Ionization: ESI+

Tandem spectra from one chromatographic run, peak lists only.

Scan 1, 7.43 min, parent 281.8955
# MID [10-50%]
219.0533 250.1755 201.0450 214.9392 225.0514 239.0516 218.1186 251.1824 202.0553 213.1240 280.2341
# HIGH [50-100%]
280.0980 279.0912 250.1884

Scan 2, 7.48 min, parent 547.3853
# LOW [0-10%]
306.1464 307.1490 381.7961 276.9316 254.9777 327.9314 368.9290 305.9249 336.8143 489.3536
# MID [10-50%]
323.1499 226.9526 489.8095
# HIGH [50-100%]
305.1417

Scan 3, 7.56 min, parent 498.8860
# MID [10-50%]
362.9254 226.9650 225.0524 283.1768 332.9251 294.9147 400.9026 226.9986 360.8551 226.9054 426.7983 361.0264 227.9543
# HIGH [50-100%]
226.9517

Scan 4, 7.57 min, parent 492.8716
# MID [10-50%]
302.9026 425.0146 288.9371 450.8397 200.9526 294.8786 466.0001 270.9461 340.9172 304.1908 330.9077
# HIGH [50-100%]
226.9549 220.9378 288.9257

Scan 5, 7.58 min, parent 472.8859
# MID [10-50%]
226.9533 336.9224 226.8857 270.9839 216.9233 286.9260 220.9310 218.9011 365.2716 422.9552 438.1632 265.0820 304.8854
# HIGH [50-100%]
200.9518

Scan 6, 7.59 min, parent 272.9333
# MID [10-50%]
224.0684 234.0439 195.0239 202.0923 211.2087 270.3015 199.1522 199.0766 222.1454 223.1070 240.1368 271.1830 224.0821
# HIGH [50-100%]
225.0559

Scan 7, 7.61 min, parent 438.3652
# LOW [0-10%]
236.9862 371.1626 304.9042 407.9676 346.9683 380.0075 267.1021 249.1704 304.0253
# MID [10-50%]
244.9494 232.9093 340.9469 300.8969
# HIGH [50-100%]
239.1486

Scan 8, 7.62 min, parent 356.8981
# LOW [0-10%]
253.0199 338.3669 293.1593 297.9807 341.3130 218.9695 288.9391
# MID [10-50%]
338.3359 222.9721 232.9235 340.3465 204.0687 221.1905
# HIGH [50-100%]
220.9331

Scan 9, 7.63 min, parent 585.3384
# MID [10-50%]
382.9254 288.9219 243.9473 198.9571 313.0338 430.9189 401.8887 314.2771 392.8884 521.3339 249.0559 296.8745 362.9167
# HIGH [50-100%]
226.9526

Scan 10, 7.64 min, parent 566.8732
# LOW [0-10%]
216.9225 361.0324 322.9673 294.8997 428.9072 227.9529 309.3214 230.9814
# MID [10-50%]
362.9240 225.0552 294.9378 430.9132 371.2242
# HIGH [50-100%]
226.9522

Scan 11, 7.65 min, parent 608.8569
# MID [10-50%]
200.9518 336.9277 225.0517 336.9153 306.9022 472.8956 294.8824 336.9492 288.9152 578.8245 200.9609 214.9332 242.9237
# HIGH [50-100%]
226.9523

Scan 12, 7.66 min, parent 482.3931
# MID [10-50%]
227.9551 303.1612 387.9866 262.9117 465.3963 448.2177 226.9531 284.1810 331.1883 401.0544 413.9151 237.2137 243.2377
# HIGH [50-100%]
283.1773

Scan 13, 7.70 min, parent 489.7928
# MID [10-50%]
439.0480 274.9548 351.0101 324.9656 218.9209 336.9589 322.9331 352.9533 292.9182 400.9134 241.0224
# HIGH [50-100%]
288.9241 226.9515 216.9234

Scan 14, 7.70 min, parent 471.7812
# MID [10-50%]
294.9141 198.9539 471.7860 288.9235 281.0136 412.8911 342.8787 220.9333 332.2924 271.0041 248.1662 304.9121
# HIGH [50-100%]
469.3260 200.9510

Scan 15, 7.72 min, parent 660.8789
# MID [10-50%]
267.9209 294.9216 360.9378 378.9114 200.9490 242.9262 214.9237 225.0557 346.9346 426.8770 507.0287 427.0031 595.8727
# HIGH [50-100%]
226.9541

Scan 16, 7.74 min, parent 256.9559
# HIGH [50-100%]
195.0731 233.9245 197.1912 217.9988 197.1203 223.1550 237.0417 226.1814 231.1722

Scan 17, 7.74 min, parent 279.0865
# LOW [0-10%]
231.2444 277.2337 199.0291 201.0708 203.0684 261.1884 195.9978 251.9375 216.9310
# MID [10-50%]
201.0460 205.0209 194.9964 202.0502
# HIGH [50-100%]
219.0584

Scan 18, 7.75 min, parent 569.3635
# MID [10-50%]
294.9378 362.9280 200.9497 430.9164 456.9077 270.9613 371.2333 198.9614 456.9203 225.0482 489.8122 389.8718 220.9326
# HIGH [50-100%]
226.9530

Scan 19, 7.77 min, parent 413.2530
# MID [10-50%]
387.9842 276.9749 350.9164 331.9237 340.8696 242.9298 225.0823 218.8608 279.8908 366.9675 278.8929 343.2275
# HIGH [50-100%]
226.9468 226.9783

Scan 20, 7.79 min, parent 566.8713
# LOW [0-10%]
294.9554 498.8395 254.9738 336.7918 257.0012 304.9644 217.0860 246.9441 451.8639
# MID [10-50%]
294.9384 361.0272 430.9134
# HIGH [50-100%]
226.9537 362.9243

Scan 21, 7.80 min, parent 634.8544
# LOW [0-10%]
225.0517 294.9220 564.8850 256.9629 415.6953 568.8032 285.8095 250.8948
# MID [10-50%]
362.9283 430.9160 361.0311 226.9683 288.9258
# HIGH [50-100%]
226.9525

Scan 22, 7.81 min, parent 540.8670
# MID [10-50%]
327.2062 336.9515 328.8646 304.9159 256.9557 354.8135 473.9561 294.9259 361.0388 530.8571 436.9656
# HIGH [50-100%]
336.9295 226.9511 200.9562

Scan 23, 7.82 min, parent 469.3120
# MID [10-50%]
334.9135 284.1809 424.8791 226.9521 220.9410
# HIGH [50-100%]
283.1725 262.9201 239.1473 200.9538 469.3141 331.9177 225.0548 294.9207 239.1514

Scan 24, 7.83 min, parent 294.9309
# MID [10-50%]
221.1148 241.1960 207.0954 278.2491 227.0779 201.0513 259.1563 249.2211 277.2388 252.1781 238.1412 216.9694
# HIGH [50-100%]
225.0588 226.9522

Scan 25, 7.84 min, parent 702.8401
# MID [10-50%]
246.9444 294.9564 294.9441 498.9056 226.9712 362.9232 636.8957 216.9239 442.8766 666.8210 571.8513
# HIGH [50-100%]
226.9530 430.9143 430.9263

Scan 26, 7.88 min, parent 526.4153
# MID [10-50%]
328.2043 225.0538 198.9581 275.8921 467.8607 320.9500 469.3391 216.9279 334.9234 327.0145 270.9586 269.8687
# HIGH [50-100%]
327.1950 226.9522

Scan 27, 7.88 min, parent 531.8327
# MID [10-50%]
194.9346 503.9630 262.9271 329.2105 294.9413 225.0560 318.7973 200.9619 336.8089 198.9578 270.9534 330.8169
# HIGH [50-100%]
226.9568 489.8165

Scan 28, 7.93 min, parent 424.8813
# LOW [0-10%]
274.9064 300.0938 356.0099
# MID [10-50%]
288.9412 357.1479 203.0653 218.9175 322.9622 245.1525 290.9318
# HIGH [50-100%]
245.1180 239.1492 288.9232 220.9336

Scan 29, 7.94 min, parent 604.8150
# MID [10-50%]
225.0600 536.8484 194.9277 400.9214 288.9239 225.0471 226.9695 330.9137 408.8789 436.8024 439.9681 322.9731 380.0248
# HIGH [50-100%]
226.9487

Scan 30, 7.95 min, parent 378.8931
# MID [10-50%]
195.1306 295.9337 226.9665 227.1494 203.0618 333.0491 361.3123 242.9307 269.8768 318.9510 335.1532 278.9287
# HIGH [50-100%]
208.8866 226.8972

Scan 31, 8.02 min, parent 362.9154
# MID [10-50%]
225.0538 316.8691 294.8772 286.2160 352.6645 282.0462 206.8686 207.8318 305.2811 244.8974 346.2516 226.0571 240.8704
# HIGH [50-100%]
226.9513

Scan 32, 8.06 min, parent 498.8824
# LOW [0-10%]
430.9120 232.9071 225.0649 362.8648 208.8823 225.0525 281.9142 280.9073 361.0237 227.9495
# MID [10-50%]
226.9715 362.9278 283.1757
# HIGH [50-100%]
226.9520

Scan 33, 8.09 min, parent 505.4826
# MID [10-50%]
300.8981 302.8818 244.9533 368.8790 298.9672 445.1571 381.7963 286.8379 388.9327 330.9516 385.9750 203.1753
# HIGH [50-100%]
226.9514 489.8053

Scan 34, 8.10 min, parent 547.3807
# LOW [0-10%]
211.0216 324.1539 300.9014 267.8131 225.0609 361.0349 362.9182 467.8375 305.1860 318.7919
# MID [10-50%]
323.1483 306.1409 226.9533
# HIGH [50-100%]
305.1398

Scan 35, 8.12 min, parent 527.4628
# MID [10-50%]
402.9077 275.8906 334.9233 198.9567 433.9377 407.0177 258.9618 362.9159 270.9579 427.8907 225.0492
# HIGH [50-100%]
327.1957 226.9516 256.9613

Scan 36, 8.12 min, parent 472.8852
# MID [10-50%]
226.9483 225.0530 294.9128 288.9224 398.8808 294.9273 199.0226 206.9588 288.9365 226.9787 364.9352 200.9753 408.9842
# HIGH [50-100%]
200.9532

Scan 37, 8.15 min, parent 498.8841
# LOW [0-10%]
226.9822 293.0375 362.9255 430.8412 428.8336 364.9970 204.9202
# MID [10-50%]
283.1739 225.0518 294.9388
# HIGH [50-100%]
226.9523

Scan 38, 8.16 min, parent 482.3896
# MID [10-50%]
283.1962 301.1420 284.1748 283.2103 346.9637 389.0011 384.8255 369.9676 465.3839 453.1020 222.8716 310.9210
# HIGH [50-100%]
283.1768 226.9502

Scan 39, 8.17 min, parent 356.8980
# MID [10-50%]
288.9142 240.9899 288.9377 339.1868 250.9399 299.1657 258.0117 226.0571 201.0035 283.9544 288.9677 227.1494 270.9537
# HIGH [50-100%]
220.9332

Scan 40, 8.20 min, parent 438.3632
# LOW [0-10%]
381.9513 221.1410 342.9853 377.9166
# MID [10-50%]
232.9122 236.9859 239.1787 239.1676 301.2143 254.8987 208.1752 226.9639 325.0232
# HIGH [50-100%]
239.1499

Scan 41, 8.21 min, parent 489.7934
# MID [10-50%]
198.9603 422.8706 200.9503 283.8822 430.8330 216.9265 323.0234 203.0706 244.9261 394.9892 427.9883
# HIGH [50-100%]
288.9221 226.9558 198.9492

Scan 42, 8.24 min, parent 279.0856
# MID [10-50%]
219.0604 219.0435 235.1670 216.0391 203.0029 219.0805 226.9464 202.0466 240.8751 259.1637 262.1120 203.0182 220.0604
# HIGH [50-100%]
201.0464

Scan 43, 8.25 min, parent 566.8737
# LOW [0-10%]
288.9200 550.8423 370.9146 322.9491 330.8460 430.8994 198.9576 539.8478
# MID [10-50%]
361.0271 294.9420 430.9176 225.0497
# HIGH [50-100%]
362.9241 226.9502

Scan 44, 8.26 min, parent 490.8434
# MID [10-50%]
216.9220 444.9843 284.9902 227.9590 391.3542 440.9282 226.9372 220.9298 429.3719 471.8023 386.9755 282.2493
# HIGH [50-100%]
226.9523 288.9224

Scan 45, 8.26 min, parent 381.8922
# LOW [0-10%]
333.0323 267.1004 204.0704 204.0927 334.0555 288.9729 321.8913 201.0187 212.8939 233.8753 244.9932
# MID [10-50%]
333.0486 296.9352
# HIGH [50-100%]
203.0710

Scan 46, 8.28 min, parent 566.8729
# LOW [0-10%]
294.9417 267.9314 366.8506 253.9509 430.8369
# MID [10-50%]
362.9254 430.9090 430.9241 361.0300 322.9522 294.9514 226.0562 288.9225
# HIGH [50-100%]
226.9536

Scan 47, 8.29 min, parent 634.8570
# LOW [0-10%]
220.9379 361.0374
# MID [10-50%]
430.9199 362.9247 225.0471 227.9550 232.9118 457.8954 312.8921 250.8948 250.9078 490.8692 537.9648
# HIGH [50-100%]
226.9509

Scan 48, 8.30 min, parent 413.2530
# MID [10-50%]
330.3781 312.9243 288.9183 241.2031 295.2967 362.9961 367.3188 201.1294 295.8810 285.9907 314.9341 353.2828
# HIGH [50-100%]
411.3573 220.9378

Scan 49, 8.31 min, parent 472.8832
# MID [10-50%]
226.9483 216.9223 200.9818 470.3330 471.3674 202.8735 413.2644 236.9084 356.9030 336.9295 198.9513 250.0551
# HIGH [50-100%]
200.9509 294.9122

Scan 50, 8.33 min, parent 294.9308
# MID [10-50%]
225.0530 252.0372 206.1228 211.9546 226.9787 236.0669 265.9026 261.1488 197.1869 238.1436 293.2196 221.1222 257.0880
# HIGH [50-100%]
226.9545

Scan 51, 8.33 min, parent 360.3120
# MID [10-50%]
331.9358 225.9117 259.0627 223.9126 260.8990 222.9698 323.2076 241.9883 224.9331 232.9024 261.2181
# HIGH [50-100%]
226.9537 225.0520 226.9418

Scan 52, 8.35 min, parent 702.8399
# LOW [0-10%]
539.8408 198.9572 270.9763 306.8931 225.0451 318.9922
# MID [10-50%]
430.9161 362.9173 242.9322 313.0013 498.9029 294.9391 400.9625
# HIGH [50-100%]
226.9514

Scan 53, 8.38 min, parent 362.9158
# MID [10-50%]
225.0468 226.0599 226.0499 224.9377 207.8738 226.9726 283.0729 304.8854 304.9094 198.9038 197.9895 217.9717 260.8595
# HIGH [50-100%]
226.9527

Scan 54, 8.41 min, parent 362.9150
# MID [10-50%]
332.1780 218.8627 361.2366 322.9028 207.0337 194.9341 235.1341 195.1240 261.1884 302.2609 238.1554 260.0689
# HIGH [50-100%]
226.9517 225.0566

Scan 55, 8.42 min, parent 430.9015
# LOW [0-10%]
263.9334 294.9470 244.9560 293.0440
# MID [10-50%]
225.0478 225.0555
# HIGH [50-100%]
226.9515

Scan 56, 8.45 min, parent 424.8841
# MID [10-50%]
218.9190 226.9529 203.0715 357.1474 331.9253 296.9616 423.0333 244.8950 288.9521 302.8760
# HIGH [50-100%]
239.1490 245.1200 288.9228 220.9342

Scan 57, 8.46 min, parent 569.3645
# LOW [0-10%]
265.0445 225.0500 200.9663 363.1056 294.9443 469.8114 388.9150 341.9903
# MID [10-50%]
371.2241 362.9280 430.9142 270.9523 242.9232
# HIGH [50-100%]
226.9530

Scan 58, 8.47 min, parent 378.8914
# MID [10-50%]
201.8639 337.9705 242.9272 333.0469 196.1178 249.2888 232.0738 296.9431 198.1080 236.8791 253.8631
# HIGH [50-100%]
195.1234 226.8945 254.8848

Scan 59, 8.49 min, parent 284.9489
# MID [10-50%]
225.2270 241.0937 210.2021 197.9292 246.0822
# HIGH [50-100%]
283.1443 219.1734 283.3022 243.1732 252.1951 222.1226 251.1873 251.2067 252.2097

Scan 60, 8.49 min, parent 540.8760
# MID [10-50%]
327.2005 225.0572 256.9611 467.8114 336.9520 316.8665 267.9485 268.9380 483.3471 288.9247 380.8734
# HIGH [50-100%]
226.9547 200.9533 336.9298
